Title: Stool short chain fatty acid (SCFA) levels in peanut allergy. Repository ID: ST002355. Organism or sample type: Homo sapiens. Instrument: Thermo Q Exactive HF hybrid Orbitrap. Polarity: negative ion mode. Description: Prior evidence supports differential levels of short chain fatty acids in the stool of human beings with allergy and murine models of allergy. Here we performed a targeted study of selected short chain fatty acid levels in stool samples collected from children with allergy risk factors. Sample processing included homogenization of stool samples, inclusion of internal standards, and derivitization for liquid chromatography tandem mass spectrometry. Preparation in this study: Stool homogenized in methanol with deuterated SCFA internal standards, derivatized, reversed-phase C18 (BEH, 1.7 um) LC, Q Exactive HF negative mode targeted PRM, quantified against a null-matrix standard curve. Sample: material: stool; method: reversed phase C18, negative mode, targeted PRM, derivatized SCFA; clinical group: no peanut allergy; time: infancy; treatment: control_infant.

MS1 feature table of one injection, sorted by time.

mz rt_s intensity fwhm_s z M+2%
227.0572 501 4.8e4 12 - -
347.1376 501 4.8e4 4 - -
284.1154 501 4.8e4 8 - -
151.0252 501 4.7e4 14 - -
281.0795 501 4.5e4 5 - -
326.1011 501 4.5e4 15 - -
341.1119 501 4.4e4 4 - -
231.0631 501 4.4e4 10 - -
300.1104 501 4.3e4 6 - -
182.0928 501 4.0e4 10 - -
281.0899 501 4.0e4 10 - -
233.0871 502 5.0e4 9 - -
321.1318 502 4.9e4 5 - -
266.1049 502 4.9e4 15 - -
201.0527 502 4.8e4 4 - -
341.1482 502 4.8e4 9 - -
273.0744 502 4.5e4 7 - -
299.1011 502 4.4e4 12 - -
350.1485 502 4.2e4 5 - -
265.1209 502 4.1e4 9 - -
212.9826 502 4.0e4 33 - -
233.1154 502 3.9e4 16 - -
280.1317 502 3.9e4 3 - -
333.1320 502 4.8e4 9 - -
311.1376 502 4.7e4 37 - -
366.1434 502 4.6e4 20 - -
318.1212 502 4.1e4 4 - -
345.1320 503 4.6e4 7 - -
290.1163 503 4.4e4 6 - -
329.1371 503 4.1e4 4 - -
233.9844 503 4.0e4 3 - -
362.1488 503 3.9e4 2 - -
205.0920 503 3.9e4 3 - -
219.0715 503 3.8e4 2 - -
184.9153 504 4.8e4 42 - -
161.0115 504 4.6e4 24 - -
352.1277 504 4.7e4 7 - -
249.0631 504 4.4e4 4 - -
308.1003 504 4.0e4 3 - -
199.0388 505 2.7e4 2 - -
173.9255 505 3.5e4 4 - -
233.9306 505 4.8e4 38 - -
258.9159 506 4.5e4 11 - -
349.1171 507 3.5e4 3 - -
365.1481 507 4.5e4 20 - -
310.1165 507 3.7e4 3 - -
362.1485 507 3.3e4 1 - -
238.1097 507 3.3e4 4 - -
172.0719 507 3.2e4 3 - -
273.0744 507 4.2e4 3 - -
194.9238 508 3.9e4 19 - -
325.0946 508 4.6e4 4 - -
303.9137 508 4.6e4 24 - -
277.0094 508 4.2e4 5 - -
275.9187 508 3.0e4 5 - -
241.0731 509 4.5e4 2 - -
251.0687 509 5.0e4 16 - -
321.1317 509 4.2e4 11 - -
378.1436 509 4.0e4 6 - -
323.1013 509 3.6e4 7 - -
347.1376 509 3.3e4 2 - -
265.1209 509 3.0e4 2 - -
290.1010 509 4.1e4 8 - -
218.0568 509 3.8e4 5 - -
341.1119 509 3.1e4 2 - -
262.0846 509 2.9e4 4 - -
281.0794 510 4.7e4 2 - -
199.0823 510 4.6e4 20 - -
367.1275 510 4.6e4 3 - -
291.0849 510 4.2e4 4 - -
185.0576 510 4.0e4 8 - -
302.1372 510 3.8e4 4 - -
243.0632 510 3.8e4 2 - -
296.1002 510 3.7e4 6 - -
276.0740 510 3.7e4 9 - -
259.1314 510 3.6e4 9 - -
310.1164 510 3.5e4 4 - -
325.1058 510 3.1e4 3 - -
308.1005 511 4.1e4 5 - -
180.0884 511 3.6e4 9 - -
161.0559 511 2.9e4 2 - -
212.8344 512 2.8e4 3 - -
197.9018 512 2.8e4 3 - -
325.1845 512 2.6e4 2 - -
155.9905 512 3.1e4 3 - -
281.9501 512 3.6e4 13 - -
234.0882 513 2.9e4 3 - -
272.1267 513 4.1e4 9 - -
205.0919 513 4.0e4 6 - -
357.1432 513 4.0e4 9 - -
156.0769 513 3.8e4 6 - -
350.1483 513 3.7e4 4 - -
163.0983 513 3.0e4 2 - -
310.1166 514 4.0e4 9 - -
367.1276 514 4.7e4 4 - -
182.0929 514 4.6e4 12 - -
200.0825 514 4.3e4 15 - -
324.1327 514 4.0e4 17 - -
332.1116 514 4.0e4 15 - -
262.0847 514 3.9e4 5 - -
255.1102 514 3.9e4 2 - -
308.1002 514 3.8e4 3 - -
161.0559 514 3.8e4 1 - -
279.1211 514 3.8e4 7 - -
299.1010 514 3.7e4 5 - -
196.0834 514 3.5e4 7 - -
175.0507 514 3.4e4 6 - -
281.0898 514 3.2e4 4 - -
352.1168 514 3.1e4 4 - -
345.1320 514 3.0e4 4 - -
273.0744 514 3.7e4 4 - -
295.1314 514 3.7e4 3 - -
191.0762 515 4.6e4 32 - -
163.0252 515 4.6e4 6 - -
348.1327 515 4.3e4 10 - -
311.1012 515 4.2e4 23 - -
381.1432 515 4.2e4 10 - -
189.0605 515 3.7e4 3 - -
218.0568 515 3.5e4 2 - -
282.0997 515 4.3e4 4 - -
300.1103 515 4.2e4 11 - -
302.1372 515 3.8e4 6 - -
329.1370 516 3.7e4 7 - -
305.1369 516 3.5e4 4 - -
213.0528 516 2.7e4 3 - -
161.0653 517 2.8e4 3 - -
178.9482 517 2.7e4 4 - -
281.0795 517 4.9e4 13 - -
151.0252 517 4.5e4 30 - -
299.1009 517 4.4e4 2 - -
172.0720 517 4.3e4 11 - -
255.1100 517 4.2e4 2 - -
233.9845 517 4.1e4 10 - -
349.1169 517 4.0e4 3 - -
290.1009 517 3.5e4 3 - -
263.1150 517 3.4e4 2 - -
347.1377 517 3.4e4 6 - -
202.0807 517 3.3e4 2 - -
238.1096 517 3.3e4 2 - -
256.1033 517 3.1e4 2 - -
258.9159 518 3.6e4 7 - -
195.9765 518 3.5e4 5 - -
277.0094 518 4.5e4 8 - -
225.0549 518 3.1e4 3 - -
191.0192 519 3.2e4 5 - -
240.0739 519 2.9e4 2 - -
275.9187 519 2.7e4 5 - -
200.0825 520 4.4e4 6 - -
259.1313 520 4.3e4 2 - -
229.0921 520 3.9e4 3 - -
291.0849 520 3.7e4 9 - -
251.0900 520 3.4e4 2 - -
334.1270 520 3.1e4 3 - -
173.9254 520 4.1e4 9 - -
163.0983 520 3.2e4 5 - -
281.0897 521 3.6e4 5 - -
318.1213 521 3.3e4 9 - -
176.0225 522 4.1e4 9 - -
280.1317 522 3.4e4 8 - -
290.1162 522 4.1e4 12 - -
295.1313 522 3.4e4 3 - -
229.0920 522 4.2e4 2 - -
298.1422 522 4.2e4 9 - -
233.0871 522 4.1e4 4 - -
329.1370 522 4.0e4 3 - -
358.1273 522 3.8e4 9 - -
241.0499 522 3.6e4 6 - -
218.0568 522 3.3e4 2 - -
185.0670 522 3.3e4 2 - -
367.1276 522 4.9e4 13 - -
299.1010 522 3.7e4 5 - -
279.1213 522 3.5e4 5 - -
305.1370 522 3.3e4 2 - -
175.0507 522 3.3e4 6 - -
381.1433 523 3.0e4 2 - -
166.9235 523 4.2e4 27 - -
321.1318 523 3.8e4 4 - -
213.0630 523 3.5e4 3 - -
199.0819 524 3.2e4 5 - -
281.9502 524 2.8e4 3 - -
178.9771 524 3.0e4 3 - -
243.0636 525 3.3e4 2 - -
178.9483 525 3.0e4 3 - -
161.0654 525 3.3e4 3 - -
233.1155 525 3.6e4 3 - -
225.0550 525 2.9e4 2 - -
302.1373 526 4.4e4 6 - -
334.1170 526 4.2e4 3 - -
156.0769 526 4.2e4 12 - -
290.1010 526 3.7e4 12 - -
160.0871 526 3.6e4 2 - -
362.1487 526 3.6e4 2 - -
194.9238 527 3.8e4 6 - -
189.0606 527 4.4e4 9 - -
168.0559 527 3.8e4 2 - -
213.0628 527 3.5e4 4 - -
455.0938 527 3.3e4 4 - -
175.0982 528 5.0e4 19 - -
231.0631 528 4.6e4 19 - -
222.0519 528 4.4e4 3 - -
